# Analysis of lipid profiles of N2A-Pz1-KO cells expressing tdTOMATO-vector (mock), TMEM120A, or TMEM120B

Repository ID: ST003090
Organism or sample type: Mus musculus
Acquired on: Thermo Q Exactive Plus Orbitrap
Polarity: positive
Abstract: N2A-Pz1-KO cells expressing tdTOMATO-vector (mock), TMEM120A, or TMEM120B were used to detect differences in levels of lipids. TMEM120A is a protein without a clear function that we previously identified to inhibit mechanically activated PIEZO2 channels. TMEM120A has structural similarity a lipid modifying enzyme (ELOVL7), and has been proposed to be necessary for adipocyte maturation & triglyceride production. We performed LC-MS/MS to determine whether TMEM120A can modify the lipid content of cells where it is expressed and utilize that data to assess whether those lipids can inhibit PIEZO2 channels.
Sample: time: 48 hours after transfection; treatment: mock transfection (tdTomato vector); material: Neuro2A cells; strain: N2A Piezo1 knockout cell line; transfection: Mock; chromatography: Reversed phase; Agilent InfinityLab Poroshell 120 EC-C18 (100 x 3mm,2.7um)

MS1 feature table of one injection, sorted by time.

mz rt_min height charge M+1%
736.6439 15.42 9.3e4 1 50
738.7324 15.42 7.9e4 - -
944.7381 15.42 7.2e4 - -
896.7904 15.42 7.1e4 1 73
860.7468 15.42 4.2e5 1 62
716.6693 15.42 1.9e5 1 61
685.6524 15.42 1.6e5 - -
584.5598 15.42 7.6e4 - -
572.5395 15.43 9.5e4 - -
710.6646 15.44 2.1e5 1 52
826.7119 15.45 3.0e5 - -
625.6122 15.45 8.3e4 - -
852.7274 15.46 4.7e5 1 55
886.7614 15.46 2.1e5 - -
644.5603 15.46 1.0e5 1 42
936.8210 15.46 8.5e4 1 63
728.6539 15.46 7.1e4 - -
383.3989 15.47 7.0e4 - -
480.3078 15.48 1.3e5 - -
668.6540 15.48 8.6e4 1 52
748.6802 15.48 8.4e4 - -
696.6131 15.49 3.9e5 1 48
784.7013 15.49 2.5e5 1 54
887.7647 15.49 1.3e5 1 38
409.2366 15.49 1.0e5 - -
922.8057 15.49 8.4e4 1 71
397.3823 15.49 8.1e4 - -
479.4817 15.50 1.2e5 - -
784.7383 15.50 8.5e4 1 61
878.7430 15.51 2.2e5 1 59
713.6474 15.51 2.1e5 - -
642.6385 15.51 1.2e5 - -
951.7571 15.51 1.1e5 - -
750.6597 15.51 7.6e4 1 63
903.7596 15.52 5.6e5 - -
726.6967 15.52 2.3e5 - -
496.5081 15.52 1.4e5 1 39
868.7953 15.52 1.2e5 1 59
758.7223 15.52 1.1e5 1 51
752.7478 15.52 1.0e5 - -
894.8109 15.52 1.0e5 1 67
724.6457 15.52 9.3e4 1 55
425.3982 15.54 1.8e5 1 32
810.7170 15.54 1.7e5 1 42
768.7430 15.54 1.1e5 1 62
600.5555 15.54 1.0e5 - -
782.7586 15.54 1.0e5 1 46
686.6648 15.55 4.4e5 - -
712.6439 15.55 4.0e5 - -
704.6232 15.55 2.4e5 1 27
904.7623 15.55 1.8e5 1 29
950.7535 15.55 1.7e5 - -
397.3671 15.55 8.3e4 - -
663.6276 15.55 3.8e5 1 51
681.6384 15.55 1.0e5 - -
782.7221 15.55 8.0e4 1 51
353.1741 15.56 9.8e4 - -
729.6354 15.57 3.7e5 - -
522.5239 15.57 3.4e5 1 39
383.3301 15.57 1.8e5 1 27
727.7006 15.57 1.4e5 - -
976.7696 15.57 1.0e5 - -
703.6199 15.58 5.1e5 - -
687.6681 15.58 2.2e5 - -
752.7128 15.58 1.7e5 - -
842.7071 15.58 1.5e5 1 67
707.6533 15.58 7.6e4 - -
750.6958 15.59 5.3e5 - -
665.6435 15.59 5.2e5 1 47
621.6170 15.59 4.7e5 1 39
738.6595 15.59 3.8e5 1 50
661.6096 15.59 3.5e5 - -
641.6347 15.59 1.6e5 - -
658.6608 15.59 1.3e5 - -
690.6166 15.59 1.3e5 - -
505.4972 15.59 1.2e5 - -
690.6457 15.59 8.2e4 - -
685.6897 15.59 7.5e4 - -
973.7728 15.59 7.1e4 - -
730.6387 15.60 1.7e5 - -
822.7107 15.61 1.8e5 1 80
735.6271 15.61 8.7e4 1 49
657.6576 15.62 5.4e5 - -
662.6130 15.62 1.5e5 - -
647.6325 15.62 1.3e5 - -
980.8030 15.62 2.0e5 1 60
771.6463 15.62 1.8e5 1 50
687.6253 15.62 1.6e5 1 44
691.6201 15.62 1.1e5 - -
942.7877 15.62 1.0e5 - -
751.6992 15.63 3.0e5 - -
765.6784 15.63 1.5e5 - -
800.7327 15.63 9.9e4 1 45
548.5393 15.64 2.2e5 1 46
718.6123 15.64 1.2e5 1 53
854.7012 15.64 9.9e4 1 60
798.6373 15.64 7.5e4 - -
897.7511 15.65 4.4e5 1 34
712.6802 15.65 2.0e5 - -
760.6588 15.65 1.9e5 1 62
774.6744 15.65 1.8e5 - -
868.7183 15.65 1.7e5 1 67
708.6853 15.65 1.1e5 - -
853.6802 15.65 8.8e4 1 58
827.6722 15.65 8.3e4 - -
684.6750 15.65 8.2e4 - -
599.5795 15.65 7.8e4 - -
764.6749 15.66 2.9e5 - -
510.5239 15.66 1.1e5 1 49
972.7693 15.66 1.1e5 - -
764.6015 15.66 7.2e4 - -
828.6484 15.67 5.6e5 - -
726.6607 15.67 1.3e5 1 49
371.2040 15.67 1.1e5 - -
624.5914 15.67 8.4e4 1 55
554.5498 15.67 7.3e4 - -
896.7477 15.68 6.7e5 - -
826.6693 15.68 1.4e5 - -
713.6835 15.68 1.0e5 - -
854.7430 15.68 2.1e5 1 58
493.4972 15.68 1.0e5 1 37
828.7638 15.69 1.5e5 - -
980.7535 15.70 4.4e5 1 70
829.6517 15.70 3.4e5 1 37
753.6788 15.70 1.3e5 - -
738.6958 15.70 1.1e5 1 59
775.6780 15.70 9.1e4 - -
880.7587 15.71 3.2e5 1 60
914.7924 15.71 1.1e5 1 67
963.7261 15.71 1.0e5 1 75
888.7772 15.71 9.0e4 1 51
574.5551 15.71 8.5e4 - -
536.5395 15.72 2.2e5 1 36
790.6907 15.72 1.9e5 - -
829.7667 15.72 9.4e4 - -
520.5082 15.72 7.7e4 - -
968.8028 15.72 7.3e4 1 72
597.0142 15.72 7.2e4 - -
752.6753 15.73 2.5e5 - -
943.7909 15.73 7.1e4 - -
762.5865 15.74 1.1e5 - -
897.8295 15.74 8.7e4 - -
931.7908 15.74 2.0e5 - -
738.6174 15.75 1.1e5 1 56
812.7318 15.76 4.5e5 1 53
768.7074 15.76 8.1e4 - -
741.6786 15.77 5.6e5 1 24
896.8261 15.77 1.4e5 - -
824.7690 15.77 1.3e5 - -
906.7745 15.77 1.0e5 1 55
791.6937 15.77 8.0e4 - -
854.7790 15.78 1.2e5 1 56
922.8422 15.78 1.0e5 - -
786.7534 15.78 7.7e4 - -
879.7883 15.79 1.7e5 - -
838.7482 15.80 3.4e5 - -
778.6907 15.80 3.0e5 1 54
978.7849 15.80 1.4e5 1 70
810.7537 15.80 1.0e5 - -
1004.8011 15.81 1.4e5 1 68
872.7425 15.81 8.5e4 - -
667.6591 15.81 5.6e5 1 47
754.7276 15.81 9.4e4 - -
453.4296 15.81 7.9e4 - -
880.7927 15.81 7.7e4 - -
905.8139 15.81 7.4e4 1 80
731.6514 15.82 3.2e5 1 46
839.7515 15.82 2.0e5 - -
649.6483 15.82 1.9e5 - -
691.6591 15.82 1.8e5 1 48
745.6306 15.82 9.2e4 1 56
508.5165 15.82 8.2e4 - -
870.7382 15.83 3.3e5 - -
736.6592 15.83 1.2e5 1 54
825.7726 15.83 7.2e4 - -
552.5619 15.84 7.8e4 - -
755.7320 15.84 7.1e4 - -
689.6410 15.85 1.7e5 - -
757.6670 15.85 1.5e5 1 56
524.5396 15.86 3.1e5 1 38
507.5131 15.86 2.0e5 - -
871.7415 15.86 2.0e5 - -
778.7272 15.86 1.9e5 1 55
693.6753 15.86 1.2e5 1 54
750.6750 15.86 1.0e5 1 54
668.5881 15.86 8.5e4 - -
864.7642 15.86 7.3e4 1 56
533.5287 15.87 2.5e5 1 38
836.7689 15.87 9.6e4 1 59
684.6856 15.87 6.0e5 1 45
692.5967 15.87 5.9e5 1 49
804.7064 15.87 1.7e5 - -
1055.5878 15.87 1.3e5 1 59
555.5105 15.87 1.1e5 - -
850.7847 15.87 1.0e5 - -
690.6444 15.87 8.5e4 - -
551.5586 15.88 4.1e5 - -
762.6751 15.88 7.4e4 - -
710.7011 15.89 2.7e5 1 55
776.6906 15.89 7.0e4 - -
